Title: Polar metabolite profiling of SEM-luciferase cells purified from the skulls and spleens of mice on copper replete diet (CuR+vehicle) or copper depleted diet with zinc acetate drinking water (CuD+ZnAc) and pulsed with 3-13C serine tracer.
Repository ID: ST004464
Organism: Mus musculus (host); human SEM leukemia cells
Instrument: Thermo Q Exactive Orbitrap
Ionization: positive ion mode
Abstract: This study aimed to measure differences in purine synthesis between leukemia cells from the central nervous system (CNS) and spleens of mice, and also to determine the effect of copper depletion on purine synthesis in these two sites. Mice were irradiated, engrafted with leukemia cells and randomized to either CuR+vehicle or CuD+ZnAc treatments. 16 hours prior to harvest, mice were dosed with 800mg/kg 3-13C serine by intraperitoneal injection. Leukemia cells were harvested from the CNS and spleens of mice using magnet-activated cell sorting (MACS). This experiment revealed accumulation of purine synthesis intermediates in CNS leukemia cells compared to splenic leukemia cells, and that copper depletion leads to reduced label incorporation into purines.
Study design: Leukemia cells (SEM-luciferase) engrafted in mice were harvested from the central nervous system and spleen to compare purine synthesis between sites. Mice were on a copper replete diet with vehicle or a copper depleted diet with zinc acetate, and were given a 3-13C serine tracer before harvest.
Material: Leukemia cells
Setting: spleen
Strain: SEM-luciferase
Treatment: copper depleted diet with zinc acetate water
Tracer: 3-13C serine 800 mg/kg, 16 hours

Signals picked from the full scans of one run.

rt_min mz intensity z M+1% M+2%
5.46 410.051 7.6e5 - - -
5.48 148.060 1.5e6 1 6 -
5.73 146.117 1.4e6 1 9 -
5.75 233.072 1.6e6 - - -
5.75 349.071 1.3e6 - - -
5.75 332.047 8.9e5 - - -
5.75 347.056 8.9e5 - - -
5.75 410.051 7.3e5 - - -
5.77 178.122 2.2e6 1 12 -
5.79 450.908 2.1e6 1 17 13
5.85 102.127 9.0e6 - - -
5.85 124.100 4.5e6 - - -
5.85 77.091 1.1e6 - - -
5.90 102.127 1.2e7 1 6 -
5.96 121.081 5.8e5 - - -
5.98 122.084 1.7e7 - - -
5.98 116.070 9.6e6 1 6 -
5.98 158.153 8.8e6 1 9 -
5.98 809.947 1.6e6 - - -
5.98 349.071 5.5e5 - - -
6.04 88.112 4.9e6 - - -
6.04 165.050 1.1e6 - - -
6.08 366.986 1.2e6 1 16 10
6.12 836.886 1.2e6 1 36 -
6.16 88.112 9.6e6 1 6 -
6.16 289.046 8.2e5 - - -
6.23 321.115 3.2e6 1 14 -
6.23 384.134 9.2e5 1 14 -
6.25 139.050 1.6e6 - - -
6.25 555.079 1.0e6 1 23 -
6.25 202.070 8.7e5 - - -
6.27 139.122 7.9e6 - - -
6.27 537.971 1.6e6 1 23 14
6.27 463.063 1.5e6 1 16 -
6.29 170.092 1.6e6 - - -
6.29 127.075 1.1e6 - - -
6.29 378.120 6.6e5 - - -
6.31 263.068 1.2e8 1 11 2
6.31 245.059 3.7e7 1 11 1
6.31 192.108 3.5e7 - - -
6.31 285.048 2.0e7 1 11 2
6.31 145.099 7.8e6 - - -
6.31 174.084 7.4e6 - - -
6.31 115.039 5.6e6 1 6 -
6.31 454.151 4.8e6 1 13 -
6.31 182.080 3.6e6 1 9 -
6.31 188.101 2.7e6 - - -
6.31 191.104 2.6e6 - - -
6.31 721.474 1.8e6 1 58 17
6.31 227.052 1.8e6 1 12 -
6.31 197.044 1.6e6 - - -
6.31 130.067 1.5e6 - - -
6.31 261.053 1.4e6 1 10 48
6.31 156.074 1.4e6 - - -
6.31 322.063 1.3e6 1 15 -
6.31 319.050 1.2e6 1 11 -
6.31 301.020 1.1e6 1 12 -
6.31 165.054 1.0e6 - - -
6.31 136.075 1.0e6 - - -
6.31 279.061 9.6e5 1 14 -
6.31 209.043 8.2e5 - - -
6.31 289.063 7.2e5 - - -
6.31 547.093 6.7e5 - - -
6.31 142.095 6.6e5 - - -
6.31 326.071 6.2e5 - - -
6.31 444.124 6.1e5 1 17 -
6.33 308.122 3.0e6 1 12 -
6.33 171.074 5.9e5 - - -
6.37 115.123 7.8e5 - - -
6.37 234.093 5.8e5 - - -
6.39 457.278 1.4e6 - - -
6.39 301.041 1.1e6 - - -
6.40 307.028 8.4e5 - - -
6.44 262.084 9.2e5 - - -
6.44 184.180 7.5e5 - - -
6.44 286.239 7.2e5 - - -
6.44 437.067 6.3e5 - - -
6.46 162.112 1.8e7 1 8 -
6.46 73.076 7.2e5 - - -
6.46 176.139 6.7e5 - - -
6.46 101.070 6.0e5 - - -
6.48 146.117 1.4e6 - - -
6.48 307.054 1.2e6 1 17 -
6.52 275.066 9.7e5 - - -
6.58 124.086 2.9e6 - - -
6.58 112.087 1.6e6 - - -
6.58 440.918 1.0e6 1 16 -
6.58 463.063 8.7e5 - - -
6.58 122.071 7.0e5 - - -
6.58 140.081 6.6e5 - - -
6.58 428.059 6.6e5 - - -
6.58 137.082 6.0e5 - - -
6.58 165.087 5.7e5 - - -
6.58 410.052 5.6e5 - - -
6.71 444.354 2.4e6 - - -
6.71 412.368 9.3e5 1 25 -
6.71 252.102 8.6e5 - - -
6.71 410.352 7.5e5 - - -
6.71 175.107 7.4e5 - - -
6.77 172.066 8.0e5 - - -
6.85 73.076 6.3e5 - - -
6.89 222.094 1.0e6 - - -
6.91 209.001 1.2e6 - - -
6.91 104.070 7.8e5 - - -
6.93 122.081 6.8e6 1 4 -
6.95 322.999 6.6e6 1 7 8
6.95 74.096 6.2e6 - - -
6.97 181.008 8.9e5 - - -
7.04 271.035 5.7e5 - - -
7.12 113.107 2.1e6 - - -
7.20 74.096 7.9e6 1 6 -
7.20 130.159 7.3e6 1 9 -
7.20 333.022 1.6e6 1 6 -
7.20 313.980 8.9e5 - - -
7.20 445.357 6.6e5 - - -
7.20 428.360 6.0e5 1 31 -
7.22 292.000 6.4e6 1 8 -
7.22 296.120 1.1e6 - - -
7.22 332.025 6.9e5 - - -
7.22 327.973 5.9e5 - - -
7.25 367.075 6.5e5 - - -
7.27 118.086 1.6e7 1 6 -
7.27 112.086 6.2e5 - - -
7.27 158.165 5.7e5 - - -
7.29 252.138 1.5e6 - - -
7.29 171.112 1.2e6 - - -
7.31 205.066 1.6e6 - - -
7.31 234.072 6.2e5 - - -
7.33 214.030 2.7e6 1 7 -
7.33 230.023 1.1e6 - - -
7.33 237.103 6.8e5 - - -
7.33 397.052 6.0e5 - - -
7.35 232.038 5.7e6 1 8 -
7.35 301.041 8.6e5 - - -
7.35 168.068 5.9e5 - - -
7.35 273.050 5.6e5 - - -
7.37 291.059 2.1e6 1 11 -
7.37 209.075 1.2e6 - - -
7.37 319.050 8.9e5 - - -
7.37 293.075 8.8e5 - - -
7.37 202.034 7.7e5 - - -
7.37 115.039 5.6e5 - - -
7.39 212.093 1.7e7 1 7 -
7.39 174.039 8.2e6 1 7 -
7.39 192.050 5.2e6 1 8 -
7.39 146.044 1.2e6 - - -
7.39 190.034 6.9e5 - - -
7.39 261.053 6.7e5 - - -
7.39 225.069 6.2e5 - - -
7.39 156.028 6.1e5 - - -
7.41 413.984 6.5e5 - - -
7.45 336.312 6.2e5 - - -
7.47 132.065 1.5e6 - - -
7.50 338.327 9.4e6 1 23 3
7.50 203.054 8.2e5 - - -
7.52 235.088 1.9e8 1 9 1
7.52 236.085 1.2e6 - - -
7.52 258.055 1.1e6 1 17 -
7.52 178.122 7.2e5 - - -
7.52 279.034 6.4e5 - - -
7.54 257.056 8.0e6 - - -
7.54 298.077 4.8e6 1 17 14
7.54 160.060 2.3e6 1 8 -
7.54 217.079 2.1e6 1 8 -
7.54 189.086 1.5e6 - - -
7.54 102.054 1.3e6 - - -
7.54 316.085 1.2e6 - - -
7.54 259.052 1.1e6 1 13 -
7.54 288.005 6.6e5 - - -
7.54 323.978 6.1e5 - - -
7.56 235.100 1.3e6 - - -
7.56 235.098 9.9e5 - - -
7.56 403.061 9.5e5 1 24 -
7.56 359.941 7.7e5 - - -
7.56 323.967 6.3e5 - - -
7.58 118.079 1.5e6 - - -
7.62 711.036 2.0e7 1 10 -
7.62 717.028 1.1e7 1 7 44
7.62 709.039 1.0e7 1 10 -
7.62 340.031 7.7e6 - - -
7.62 446.028 5.4e6 - - -
7.62 499.027 3.9e6 - - -
7.62 285.037 3.5e6 - - -
7.62 179.040 3.5e6 - - -
7.62 283.040 2.2e6 - - -
7.62 391.034 2.0e6 - - -
7.62 158.153 1.6e6 1 15 -
7.62 721.022 1.6e6 - - -
7.62 503.021 1.4e6 - - -
7.62 450.022 1.4e6 - - -
7.62 552.025 1.4e6 - - -
7.62 554.023 1.1e6 1 56 -
7.62 553.024 1.1e6 - - -
7.62 551.027 9.2e5 - - -
7.62 289.031 7.2e5 - - -
7.62 550.028 7.0e5 - - -
7.62 79.007 6.3e5 - - -
7.62 79.451 6.1e5 - - -
7.64 713.033 2.4e7 1 9 81
7.64 132.076 1.6e7 1 5 -
7.64 338.036 9.6e6 - - -
7.64 336.039 5.0e6 - - -
7.64 444.031 5.0e6 - - -
7.64 448.025 3.7e6 - - -
7.64 177.043 3.6e6 - - -
7.64 132.065 3.5e6 - - -
7.64 342.028 3.2e6 - - -
7.64 501.024 2.6e6 - - -
7.64 497.030 2.6e6 - - -
7.64 287.034 2.4e6 - - -
7.64 442.034 1.8e6 - - -
7.64 395.025 1.3e6 - - -
7.64 147.028 1.3e6 - - -
7.64 495.033 9.7e5 - - -
7.64 79.229 7.6e5 - - -
7.64 660.029 6.3e5 - - -
7.64 658.032 6.2e5 - - -
7.64 79.227 6.2e5 - - -
7.64 609.021 5.8e5 - - -
7.64 874.045 5.7e5 - - -
7.66 102.127 6.0e6 1 7 -
7.66 707.042 2.4e6 - - -
7.66 389.037 9.5e5 - - -
7.68 146.165 9.1e5 - - -
7.68 114.066 8.5e5 - - -
7.68 203.066 5.9e5 - - -
7.70 181.037 1.2e6 - - -
7.70 605.027 7.9e5 - - -
7.71 393.031 2.4e6 - - -
7.71 122.096 1.3e6 - - -
7.71 344.025 8.6e5 - - -
7.71 607.024 8.6e5 1 35 -
7.71 556.020 5.5e5 - - -
7.75 177.039 1.7e6 - - -
7.75 342.087 8.4e5 - - -
7.77 441.137 1.1e7 1 20 -
7.77 118.079 5.9e6 - - -
7.77 210.059 1.7e6 - - -
7.77 307.054 1.3e6 1 20 -
7.77 314.096 1.1e6 - - -
7.77 393.083 1.0e6 1 19 -
7.77 214.089 8.1e5 - - -
7.77 296.086 8.0e5 - - -
7.77 243.043 5.6e5 - - -
7.77 375.073 5.6e5 - - -
7.79 125.075 7.0e6 - - -
7.79 189.036 1.4e6 - - -
7.79 107.065 9.2e5 - - -
7.79 270.140 7.4e5 - - -
7.79 78.067 6.0e5 - - -
7.79 186.105 5.9e5 - - -
7.81 258.102 1.1e8 1 9 1
7.81 165.087 4.1e7 - - -
7.81 104.107 2.2e7 1 7 -
7.81 230.091 6.2e6 1 10 5
7.81 156.076 5.0e6 1 8 -
7.81 120.065 4.5e6 1 4 -
7.81 347.042 1.7e6 1 13 -
7.81 214.030 1.3e6 - - -
7.81 358.056 1.3e6 - - -
7.81 184.073 7.9e5 - - -
7.81 164.090 5.8e5 - - -
7.81 129.065 5.7e5 - - -
7.81 499.186 5.6e5 - - -
7.83 90.055 8.6e6 1 3 -
7.83 94.062 3.6e6 - - -
7.83 319.050 2.2e6 - - -
7.83 164.084 1.5e6 - - -
7.83 250.086 9.0e5 - - -
7.83 301.041 6.9e5 - - -
7.83 415.062 6.4e5 - - -
7.83 237.104 5.6e5 - - -
7.85 355.052 1.0e6 - - -
7.85 280.083 6.4e5 - - -
7.85 367.075 6.3e5 - - -
7.85 158.165 6.1e5 - - -
7.87 246.085 1.5e6 - - -
7.91 118.086 1.3e7 - - -
7.91 444.354 1.9e6 1 27 -
7.91 323.081 5.5e5 - - -
7.91 211.017 5.5e5 - - -
7.93 457.278 1.2e6 - - -
7.93 412.368 6.7e5 1 24 -
7.96 126.102 8.2e5 - - -
7.96 410.352 6.0e5 1 31 -
8.00 315.068 3.1e6 1 12 -
8.00 419.059 9.1e5 - - -
8.02 100.112 1.7e6 - - -
8.08 221.000 1.9e6 - - -
8.08 88.112 8.8e5 - - -
8.08 230.023 7.8e5 - - -
8.08 459.049 7.1e5 1 19 -
8.08 433.070 6.3e5 1 18 -
8.08 106.086 5.8e5 - - -
8.12 147.076 2.1e7 1 6 -
8.12 336.076 1.6e7 1 9 4
8.12 333.072 1.2e7 1 12 3
8.12 348.054 3.9e6 1 17 -
8.12 292.104 1.3e6 1 12 -
8.12 234.072 1.3e6 - - -
8.12 437.067 7.0e5 1 23 -
8.14 130.049 1.3e7 1 5 -
8.14 664.082 1.6e6 1 32 10
8.14 84.044 9.5e5 - - -
8.16 203.065 1.2e6 - - -
8.16 233.072 9.1e5 - - -
8.16 166.070 7.6e5 - - -
8.18 126.021 5.5e7 1 3 4
8.18 338.327 5.6e6 1 24 2
8.18 192.049 3.6e6 1 7 -
8.18 148.003 3.2e6 - - -
8.18 251.030 1.8e6 - - -
8.18 410.051 1.4e6 1 18 -
8.18 351.039 9.5e5 1 17 -
8.18 108.011 5.8e5 - - -
8.19 144.982 3.7e6 1 4 48
8.19 167.048 1.2e6 - - -
8.19 123.055 5.7e5 - - -
8.21 250.050 7.4e5 - - -
8.21 210.059 7.0e5 - - -
8.23 368.063 9.0e6 1 13 -
8.23 552.066 9.2e5 1 21 -
8.23 324.078 8.5e5 - - -
8.23 388.992 6.5e5 - - -
8.31 361.040 1.0e7 1 14 3
8.31 373.019 3.6e6 1 15 -
8.31 378.064 3.4e6 1 17 4
8.31 360.044 2.5e6 - - -
8.31 365.087 1.9e6 1 13 -
8.31 129.018 1.8e6 - - -
8.31 394.057 1.3e6 1 17 -
8.31 178.042 1.1e6 - - -
8.31 377.068 8.7e5 - - -
8.31 360.133 8.7e5 1 16 -
8.31 434.995 7.5e5 - - -
8.31 229.114 6.5e5 - - -
8.35 95.012 1.2e6 - - -
8.35 206.064 8.6e5 - - -
8.37 177.039 1.6e7 - - -
8.37 141.018 3.7e6 - - -
8.37 237.001 7.6e5 - - -
8.39 217.079 5.5e6 1 8 -
8.39 194.065 2.9e6 1 7 -
8.41 189.086 9.9e5 - - -
8.44 228.087 8.9e5 - - -
8.46 158.153 1.2e6 - - -
8.48 102.127 3.6e6 - - -
8.48 199.020 3.3e6 - - -
8.48 398.991 1.2e6 - - -
8.48 276.989 1.2e6 - - -
8.48 460.990 5.7e5 1 17 -
8.50 383.020 1.3e7 1 14 -
8.50 134.044 1.0e7 1 5 -
8.50 88.039 3.6e6 - - -
8.50 382.023 3.4e6 - - -
8.50 133.060 2.5e6 1 5 -
8.50 393.083 1.6e6 1 19 -
8.50 342.087 1.2e6 - - -
8.56 375.022 5.5e6 1 24 9
8.56 551.038 2.9e6 1 25 15
8.56 416.045 2.8e6 1 23 15
8.56 284.019 1.5e6 2 23 -
8.56 224.073 1.4e6 - - -
8.56 301.041 8.6e5 - - -
8.56 567.016 7.9e5 - - -
8.56 364.040 6.7e5 - - -
8.56 372.026 6.4e5 - - -
8.56 434.052 5.5e5 1 28 -
8.58 281.052 1.0e6 - - -
8.58 291.059 7.9e5 - - -
8.58 390.998 6.3e5 - - -
8.60 293.088 6.2e8 1 11 2
8.60 160.060 1.8e7 1 7 -
8.60 132.065 4.3e6 1 8 -
8.60 102.054 3.9e6 - - -
8.62 148.060 8.3e7 1 6 1
8.62 130.049 1.6e7 1 6 -
8.62 154.074 1.6e7 - - -
8.62 136.063 4.0e6 - - -
8.62 84.044 2.9e6 1 5 -
8.62 247.086 2.5e6 1 10 -
8.62 689.067 1.8e6 1 52 47
8.62 346.004 1.7e6 - - -
8.62 114.054 7.8e5 - - -
8.62 73.273 7.0e5 - - -
8.62 440.056 6.6e5 - - -
8.64 293.074 2.5e6 - - -
8.64 293.066 1.6e6 - - -
8.64 293.115 9.4e5 - - -
8.64 171.076 8.4e5 - - -
8.64 153.070 7.9e5 - - -
8.64 89.054 6.8e5 - - -
8.64 705.045 6.5e5 1 46 -
8.65 507.044 1.4e7 1 19 -
8.65 490.061 1.1e6 - - -
8.65 711.005 9.9e5 1 61 34
8.65 76.039 6.7e5 - - -
8.65 827.097 5.7e5 - - -
8.67 315.055 2.0e8 1 21 13
8.67 491.069 3.9e7 1 32 15
